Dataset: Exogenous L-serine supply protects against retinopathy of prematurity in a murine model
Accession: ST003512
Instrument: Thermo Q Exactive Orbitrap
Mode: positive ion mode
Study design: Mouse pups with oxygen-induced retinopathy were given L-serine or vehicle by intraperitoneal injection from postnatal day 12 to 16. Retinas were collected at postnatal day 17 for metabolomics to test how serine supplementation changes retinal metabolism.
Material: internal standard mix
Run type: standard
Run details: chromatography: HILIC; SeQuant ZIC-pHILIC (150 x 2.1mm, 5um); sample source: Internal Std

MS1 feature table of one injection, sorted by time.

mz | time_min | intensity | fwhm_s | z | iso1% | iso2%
78.9848 | 24.55 | 6.8e3 | 84 | - | - | -
185.1168 | 24.57 | 7.8e3 | 122 | - | - | -
251.1763 | 24.57 | 7.3e3 | 52 | - | - | -
144.1381 | 24.57 | 6.3e3 | 40 | - | - | -
139.0500 | 24.60 | 7.2e3 | 394 | - | - | -
365.0476 | 24.62 | 1.3e4 | 183 | - | - | -
246.0269 | 24.62 | 6.6e3 | 171 | - | - | -
420.3311 | 24.67 | 7.7e3 | 65 | - | - | -
306.8514 | 24.67 | 6.4e3 | 22 | - | - | -
280.8986 | 24.69 | 8.2e3 | 149 | - | - | -
188.1752 | 24.69 | 7.2e3 | 114 | - | - | -
224.0480 | 24.74 | 6.1e3 | 101 | - | - | -
134.1173 | 24.78 | 7.6e3 | 66 | - | - | -
129.0546 | 24.78 | 6.8e3 | 12 | - | - | -
122.0079 | 24.80 | 7.5e3 | 15 | - | - | -
145.0138 | 24.83 | 2.1e4 | 59 | - | - | -
144.9502 | 24.90 | 2.0e4 | 7 | - | - | -
304.9353 | 24.94 | 6.7e3 | 16 | - | - | -
293.1155 | 24.96 | 6.7e3 | 73 | - | - | -
324.1464 | 24.99 | 6.2e3 | 128 | - | - | -
145.0135 | 25.01 | 2.0e4 | 19 | - | - | -
164.9951 | 25.01 | 9.5e3 | 168 | - | - | -
380.8574 | 25.01 | 7.2e3 | 32 | - | - | -
144.1017 | 25.01 | 6.1e3 | 25 | - | - | -
74.1084 | 25.03 | 1.5e4 | 33 | - | - | -
290.8834 | 25.06 | 6.7e3 | 32 | - | - | -
100.0396 | 25.06 | 6.7e3 | 14 | - | - | -
176.1470 | 25.06 | 6.5e3 | 43 | - | - | -
144.9504 | 25.15 | 2.0e4 | 25 | - | - | -
74.0854 | 25.15 | 1.5e4 | 33 | - | - | -
146.9475 | 25.19 | 8.9e3 | 21 | - | - | -
163.0750 | 25.19 | 7.6e3 | 78 | - | - | -
74.1087 | 25.24 | 1.4e4 | 18 | - | - | -
84.7148 | 25.26 | 6.9e3 | 188 | - | - | -
83.0496 | 25.29 | 7.4e3 | 216 | - | - | -
122.0713 | 25.29 | 6.2e3 | 33 | - | - | -
118.0319 | 25.33 | 6.5e3 | 43 | - | - | -
95.0608 | 25.33 | 6.2e3 | 38 | - | - | -
145.0141 | 25.35 | 1.8e4 | 18 | - | - | -
169.1331 | 25.35 | 7.2e3 | 62 | - | - | -
137.1071 | 25.38 | 6.4e3 | 11 | - | - | -
144.9500 | 25.45 | 2.0e4 | 73 | - | - | -
324.9206 | 25.51 | 8.0e3 | 282 | - | - | -
158.1172 | 25.51 | 7.2e3 | 36 | - | - | -
242.9067 | 25.51 | 6.7e3 | 45 | - | - | -
243.2061 | 25.51 | 6.4e3 | 43 | - | - | -
311.2614 | 25.54 | 6.9e3 | 29 | - | - | -
105.9537 | 25.56 | 2.6e4 | 5 | - | - | -
78.3619 | 25.56 | 6.4e3 | 109 | - | - | -
122.0080 | 25.58 | 7.1e3 | 58 | - | - | -
172.1691 | 25.58 | 6.4e3 | 34 | - | - | -
120.0808 | 25.60 | 6.6e3 | 130 | - | - | -
334.8597 | 25.63 | 8.0e3 | 128 | - | - | -
110.0602 | 25.63 | 7.6e3 | 18 | - | - | -
145.1333 | 25.63 | 7.5e3 | 77 | - | - | -
146.9476 | 25.65 | 9.3e3 | 95 | - | - | -
175.0573 | 25.65 | 6.7e3 | 41 | - | - | -
74.0854 | 25.67 | 1.5e4 | 70 | - | - | -
314.2681 | 25.67 | 7.9e3 | 11 | - | - | -
192.1590 | 25.67 | 6.6e3 | 108 | - | - | -
276.1070 | 25.70 | 6.8e3 | 103 | - | - | -
299.0190 | 25.74 | 6.9e3 | 88 | - | - | -
105.9537 | 25.79 | 3.3e4 | 56 | - | - | -
144.9510 | 25.79 | 1.6e4 | 22 | - | - | -
132.0474 | 25.79 | 6.6e3 | 91 | - | - | -
279.9019 | 25.81 | 7.4e3 | 70 | - | - | -
97.0400 | 25.81 | 7.0e3 | 133 | - | - | -
380.8573 | 25.81 | 6.3e3 | 51 | - | - | -
255.9741 | 25.83 | 6.9e3 | 180 | - | - | -
145.0142 | 26.00 | 1.7e4 | 8 | - | - | -
74.1088 | 26.00 | 1.2e4 | 8 | - | - | -
181.1178 | 26.00 | 6.7e3 | 18 | - | - | -
150.0546 | 26.00 | 6.2e3 | 43 | - | - | -
251.1764 | 26.04 | 7.1e3 | 10 | - | - | -
129.0546 | 26.04 | 6.9e3 | 34 | - | - | -
225.1955 | 26.04 | 6.9e3 | 91 | - | - | -
158.1173 | 26.06 | 6.8e3 | 10 | - | - | -
213.1262 | 26.09 | 7.4e3 | 137 | - | - | -
81.0704 | 26.11 | 7.9e3 | 194 | - | - | -
256.9722 | 26.11 | 6.9e3 | 37 | - | - | -
420.3308 | 26.13 | 6.4e3 | 23 | - | - | -
322.8467 | 26.13 | 6.2e3 | 16 | - | - | -
134.1174 | 26.15 | 7.5e3 | 229 | - | - | -
259.1897 | 26.15 | 6.3e3 | 194 | - | - | -
353.9043 | 26.18 | 8.2e3 | 41 | - | - | -
122.0079 | 26.18 | 7.2e3 | 41 | - | - | -
94.0655 | 26.18 | 6.8e3 | 51 | - | - | -
315.9197 | 26.18 | 6.1e3 | 26 | - | - | -
74.1088 | 26.29 | 1.1e4 | 15 | - | - | -
78.3616 | 26.29 | 6.8e3 | 49 | - | - | -
324.1465 | 26.29 | 6.8e3 | 73 | - | - | -
98.0604 | 26.31 | 6.8e3 | 84 | - | - | -
158.1172 | 26.34 | 7.9e3 | 21 | - | - | -
166.0971 | 26.34 | 6.9e3 | 205 | - | - | -
226.0911 | 26.34 | 6.3e3 | 146 | - | - | -
142.0861 | 26.34 | 6.3e3 | 126 | - | - | -
251.0314 | 26.34 | 6.2e3 | 41 | - | - | -
85.0401 | 26.34 | 6.2e3 | 96 | - | - | -
314.2681 | 26.36 | 6.2e3 | 73 | - | - | -
221.8968 | 26.36 | 6.2e3 | 33 | - | - | -
265.0339 | 26.38 | 6.3e3 | 22 | - | - | -
399.3461 | 26.41 | 7.3e3 | 22 | - | - | -
94.0655 | 26.43 | 7.4e3 | 27 | - | - | -
293.1155 | 26.43 | 6.8e3 | 26 | - | - | -
74.0857 | 26.47 | 1.2e4 | 15 | - | - | -
103.9555 | 26.50 | 6.2e4 | 8 | - | - | -
238.9628 | 26.52 | 7.2e3 | 184 | - | - | -
191.0729 | 26.54 | 6.1e3 | 158 | - | - | -
110.0602 | 26.57 | 6.7e3 | 17 | - | - | -
179.0633 | 26.59 | 7.0e3 | 33 | - | - | -
279.9019 | 26.59 | 6.5e3 | 90 | - | - | -
89.9404 | 26.61 | 6.5e3 | 88 | - | - | -
144.9498 | 26.77 | 1.7e4 | 43 | - | - | -
74.0854 | 26.77 | 1.5e4 | 34 | - | - | -
267.0343 | 26.84 | 7.7e3 | 202 | - | - | -
338.3408 | 26.84 | 6.7e3 | 25 | - | - | -
181.1178 | 26.84 | 6.6e3 | 127 | - | - | -
89.9404 | 26.86 | 6.2e3 | 26 | - | - | -
137.0456 | 26.88 | 6.2e3 | 114 | - | - | -
185.1168 | 26.95 | 8.0e3 | 84 | - | - | -
252.9964 | 26.95 | 6.2e3 | 12 | - | - | -
122.0080 | 26.98 | 6.9e3 | 64 | - | - | -
213.1262 | 26.98 | 6.3e3 | 30 | - | - | -
240.0711 | 27.00 | 6.1e3 | 14 | - | - | -
201.0051 | 27.00 | 6.1e3 | 29 | - | - | -
242.1047 | 27.05 | 6.3e3 | 19 | - | - | -
172.1692 | 27.05 | 6.1e3 | 8 | - | - | -
299.0190 | 27.07 | 6.7e3 | 25 | - | - | -
84.7096 | 27.07 | 6.3e3 | 47 | - | - | -
219.8986 | 27.07 | 6.2e3 | 62 | - | - | -
73.0654 | 27.09 | 7.3e3 | 34 | - | - | -
259.1897 | 27.09 | 6.3e3 | 26 | - | - | -
122.0713 | 27.21 | 6.4e3 | 52 | - | - | -
74.0855 | 27.25 | 1.5e4 | 32 | - | - | -
103.9555 | 27.28 | 6.2e4 | 25 | - | - | -
319.0081 | 27.30 | 7.6e3 | 111 | - | - | -
299.0189 | 27.37 | 6.5e3 | 5 | - | - | -
145.0134 | 27.39 | 1.7e4 | 26 | - | - | -
74.1085 | 27.39 | 1.4e4 | 26 | - | - | -
194.1535 | 27.39 | 7.0e3 | 104 | - | - | -
78.3617 | 27.39 | 6.4e3 | 44 | - | - | -
225.1955 | 27.48 | 6.2e3 | 51 | - | - | -
324.1466 | 27.50 | 7.1e3 | 81 | - | - | -
311.2614 | 27.50 | 6.2e3 | 175 | - | - | -
224.0480 | 27.55 | 8.7e3 | 156 | - | - | -
399.3461 | 27.55 | 7.5e3 | 38 | - | - | -
249.0239 | 27.55 | 6.3e3 | 29 | - | - | -
78.9848 | 27.55 | 6.1e3 | 10 | - | - | -
145.0142 | 27.59 | 1.5e4 | 11 | - | - | -
74.1088 | 27.59 | 1.2e4 | 5 | - | - | -
293.1155 | 27.59 | 6.2e3 | 74 | - | - | -
95.0608 | 27.62 | 6.3e3 | 162 | - | - | -
239.9968 | 27.68 | 7.7e3 | 324 | - | - | -
157.1696 | 27.71 | 7.5e3 | 131 | - | - | -
322.8467 | 27.71 | 6.3e3 | 23 | - | - | -
103.9556 | 27.75 | 6.2e4 | 18 | - | - | -
144.9501 | 27.80 | 1.7e4 | 16 | - | - | -
74.0854 | 27.80 | 1.4e4 | 38 | - | - | -
84.7098 | 27.82 | 6.5e3 | 45 | - | - | -
255.9742 | 27.82 | 6.5e3 | 105 | - | - | -
400.8866 | 27.85 | 6.1e3 | 49 | - | - | -
145.0142 | 27.94 | 1.4e4 | 18 | - | - | -
74.1088 | 27.94 | 1.2e4 | 14 | - | - | -
163.0750 | 27.94 | 6.6e3 | 101 | - | - | -
98.0604 | 28.00 | 6.1e3 | 116 | - | - | -
101.0712 | 28.03 | 7.1e3 | 294 | - | - | -
113.0541 | 28.03 | 6.6e3 | 7 | - | - | -
74.1084 | 28.05 | 1.4e4 | 16 | - | - | -
382.3154 | 28.05 | 8.0e3 | 96 | - | - | -
415.9255 | 28.05 | 6.2e3 | 45 | - | - | -
84.7068 | 28.07 | 6.6e3 | 48 | - | - | -
233.0625 | 28.10 | 6.2e3 | 88 | - | - | -
103.9555 | 28.12 | 5.4e4 | 10 | - | - | -
382.8761 | 28.16 | 6.8e3 | 86 | - | - | -
122.0080 | 28.16 | 6.8e3 | 55 | - | - | -
195.9766 | 28.23 | 6.2e3 | 59 | - | - | -
374.8521 | 28.25 | 6.7e3 | 71 | - | - | -
103.9555 | 28.30 | 5.4e4 | 18 | - | - | -
242.1048 | 28.30 | 7.4e3 | 93 | - | - | -
85.0401 | 28.30 | 6.2e3 | 64 | - | - | -
341.0144 | 28.32 | 8.1e3 | 73 | - | - | -
233.0626 | 28.32 | 6.5e3 | 29 | - | - | -
115.0867 | 28.35 | 6.7e3 | 252 | - | - | -
132.0474 | 28.35 | 6.3e3 | 140 | - | - | -
74.1086 | 28.44 | 1.3e4 | 27 | - | - | -
122.0713 | 28.44 | 6.3e3 | 52 | - | - | -
169.1332 | 28.44 | 6.2e3 | 114 | - | - | -
154.1335 | 28.48 | 6.7e3 | 70 | - | - | -
211.1047 | 28.51 | 6.8e3 | 135 | - | - | -
111.0806 | 28.55 | 7.1e3 | 56 | - | - | -
246.9371 | 28.55 | 7.0e3 | 60 | - | - | -
288.1950 | 28.55 | 6.2e3 | 12 | - | - | -
174.0383 | 28.55 | 6.2e3 | 29 | - | - | -
103.9556 | 28.58 | 5.2e4 | 19 | - | - | -
144.9501 | 28.58 | 1.5e4 | 53 | - | - | -
74.0854 | 28.58 | 1.4e4 | 53 | - | - | -
146.9482 | 28.60 | 6.5e3 | 11 | - | - | -
121.0471 | 28.60 | 6.1e3 | 152 | - | - | -
318.9747 | 28.60 | 6.1e3 | 53 | - | - | -
74.1088 | 28.62 | 1.3e4 | 14 | - | - | -
89.9404 | 28.62 | 8.1e3 | 148 | - | - | -
122.9695 | 28.73 | 6.3e3 | 41 | - | - | -
256.9721 | 28.78 | 6.7e3 | 56 | - | - | -
341.0143 | 28.78 | 6.3e3 | 22 | - | - | -
81.0704 | 28.80 | 6.8e3 | 155 | - | - | -
218.8950 | 28.82 | 7.8e3 | 45 | - | - | -
207.1586 | 28.89 | 6.7e3 | 29 | - | - | -
103.9556 | 28.91 | 5.9e4 | 14 | - | - | -
187.1437 | 28.91 | 6.2e3 | 25 | - | - | -
236.8965 | 28.91 | 6.1e3 | 30 | - | - | -
74.0856 | 29.01 | 1.2e4 | 19 | - | - | -
145.0140 | 29.03 | 1.3e4 | 30 | - | - | -
74.1088 | 29.15 | 1.0e4 | 10 | - | - | -
103.9555 | 29.19 | 4.7e4 | 8 | - | - | -
84.7056 | 29.19 | 6.3e3 | 44 | - | - | -
109.0762 | 29.26 | 7.5e3 | 14 | - | - | -
172.0421 | 29.30 | 6.3e3 | 52 | - | - | -
230.9294 | 29.33 | 6.7e3 | 90 | - | - | -
107.0858 | 29.39 | 6.8e3 | 62 | - | - | -
73.0654 | 29.42 | 6.9e3 | 78 | - | - | -
311.0038 | 29.51 | 6.8e3 | 42 | - | - | -
192.1590 | 29.51 | 6.2e3 | 27 | - | - | -
74.1087 | 29.55 | 1.2e4 | 7 | - | - | -
156.1016 | 29.62 | 6.9e3 | 25 | - | - | -
122.0713 | 29.65 | 6.2e3 | 22 | - | - | -
98.9950 | 29.74 | 6.1e3 | 12 | - | - | -
74.1088 | 29.81 | 1.1e4 | 7 | - | - | -
145.0142 | 29.81 | 1.1e4 | 7 | - | - | -
